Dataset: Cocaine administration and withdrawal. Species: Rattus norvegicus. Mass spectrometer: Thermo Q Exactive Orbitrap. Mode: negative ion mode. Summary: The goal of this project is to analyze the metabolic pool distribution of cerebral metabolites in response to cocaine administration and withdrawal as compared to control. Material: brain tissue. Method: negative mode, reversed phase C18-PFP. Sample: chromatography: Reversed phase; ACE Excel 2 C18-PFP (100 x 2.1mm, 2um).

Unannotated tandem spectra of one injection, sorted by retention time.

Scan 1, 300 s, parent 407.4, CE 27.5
[345.3,100.0] [343.3,70.0] [346.3,22.5] [344.4,17.9] [353.2,15.8] [371.3,11.9] [327.3,10.6] [289.3,9.4] [389.3,7.5] [325.3,6.7] [251.2,5.2]

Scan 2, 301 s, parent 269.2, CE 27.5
[251.2,100.0] [169.1,43.5] [197.1,14.1] [252.3,8.0] [171.2,5.3] [223.2,4.3]

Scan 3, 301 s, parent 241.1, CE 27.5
[223.0,100.0] [157.2,24.8] [197.1,16.7] [82.9,14.1] [224.0,11.9] [139.2,6.4] [141.0,4.6]

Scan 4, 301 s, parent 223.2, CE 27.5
[141.0,100.0] [96.0,15.3] [195.1,9.6] [124.1,9.6] [205.2,6.0] [223.0,4.5]

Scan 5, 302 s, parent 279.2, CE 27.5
[261.1,100.0] [233.2,89.6] [262.2,6.5] [234.2,5.7] [235.2,4.2]

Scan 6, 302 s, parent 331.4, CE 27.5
[313.2,100.0] [314.3,23.9] [331.3,5.1]

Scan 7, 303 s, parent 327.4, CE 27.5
[295.2,100.0] [265.2,35.4] [309.0,19.1] [296.2,18.8] [251.2,7.4] [297.2,6.8]

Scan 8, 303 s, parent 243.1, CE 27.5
[197.2,100.0] [141.1,13.3] [225.2,11.8] [223.2,7.3] [207.2,6.8] [198.2,6.0]

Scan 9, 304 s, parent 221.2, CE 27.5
[177.1,100.0] [203.1,9.9] [123.1,5.1]

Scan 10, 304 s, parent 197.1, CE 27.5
[197.1,100.0] [179.1,16.0] [165.1,1.1] [153.2,0.9]

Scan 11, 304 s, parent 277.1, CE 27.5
[233.1,100.0] [205.2,62.5]

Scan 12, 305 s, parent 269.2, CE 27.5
[225.2,100.0] [251.2,81.3] [139.1,32.2] [157.0,30.9] [141.1,29.9] [155.2,14.7] [226.3,14.2] [127.0,13.0] [252.2,9.1] [269.2,8.8] [223.2,8.7] [250.2,4.4] [224.3,4.2]

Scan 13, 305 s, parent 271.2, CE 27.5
[253.2,100.0] [225.2,91.0] [211.2,25.0] [252.3,24.6] [226.2,22.6] [254.3,21.9] [269.3,5.9] [251.4,4.7] [183.1,4.0]

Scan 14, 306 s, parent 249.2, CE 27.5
[205.1,100.0] [206.1,9.0]

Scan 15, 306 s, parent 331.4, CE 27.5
[313.3,100.0] [314.3,23.5] [331.2,4.6]

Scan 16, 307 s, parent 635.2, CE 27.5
[407.2,100.0] [481.2,20.4] [543.3,17.5] [408.3,13.4] [307.0,12.0] [463.3,7.5] [482.3,5.7] [381.1,5.3]

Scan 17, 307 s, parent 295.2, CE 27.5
[277.2,100.0] [185.0,57.1] [207.1,21.1] [235.2,20.4] [251.3,18.5] [183.1,11.6] [278.2,11.2] [209.2,8.0] [292.2,6.7] [197.1,5.0] [195.1,4.8] [250.2,4.2] [189.0,4.2] [265.2,4.1]

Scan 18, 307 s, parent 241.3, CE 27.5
[141.0,100.0]

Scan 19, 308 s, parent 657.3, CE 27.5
[481.3,100.0] [565.2,54.2] [329.0,52.5] [245.1,30.1] [482.4,20.9] [253.2,11.0] [566.3,9.7] [403.1,8.8] [381.1,4.4]

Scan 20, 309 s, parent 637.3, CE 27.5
[408.3,100.0] [407.3,33.8] [482.3,27.0] [544.3,13.0] [464.2,12.2] [409.3,11.0] [307.1,7.7] [245.0,6.8] [483.3,4.7] [481.2,4.3]

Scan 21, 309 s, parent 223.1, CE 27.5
[205.2,100.0] [223.1,29.4]

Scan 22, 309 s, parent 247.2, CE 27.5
[203.2,100.0] [149.1,8.9]

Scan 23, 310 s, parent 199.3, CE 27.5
[199.1,100.0]

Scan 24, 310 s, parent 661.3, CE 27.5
[433.2,100.0] [507.3,25.1] [434.3,16.2] [569.1,12.4] [489.3,9.6] [307.0,6.9] [245.1,5.1] [508.3,4.6]

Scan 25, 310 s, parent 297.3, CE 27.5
[185.0,100.0] [279.2,53.6] [280.2,9.6] [186.0,6.2] [169.1,5.5]

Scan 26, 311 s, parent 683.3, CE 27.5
[507.3,100.0] [591.3,50.9] [329.0,45.7] [245.0,30.0] [508.3,25.0] [279.3,10.9] [592.4,10.1] [403.0,6.4]

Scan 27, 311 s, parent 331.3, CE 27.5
[313.3,100.0] [314.3,21.6] [279.3,4.7] [331.3,4.6]

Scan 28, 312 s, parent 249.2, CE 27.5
[205.1,100.0] [204.2,18.6] [231.0,16.2] [151.1,5.4]

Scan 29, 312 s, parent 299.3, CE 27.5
[281.2,100.0] [253.3,79.5] [239.3,48.3] [280.2,37.5] [254.3,21.9] [282.3,17.3] [171.1,11.1] [172.1,10.9] [297.4,8.9] [237.2,7.5] [155.0,7.3] [184.0,6.9] [240.2,6.7] [185.0,5.3]

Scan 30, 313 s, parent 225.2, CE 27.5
[225.1,100.0] [207.1,4.5] [208.2,0.6]
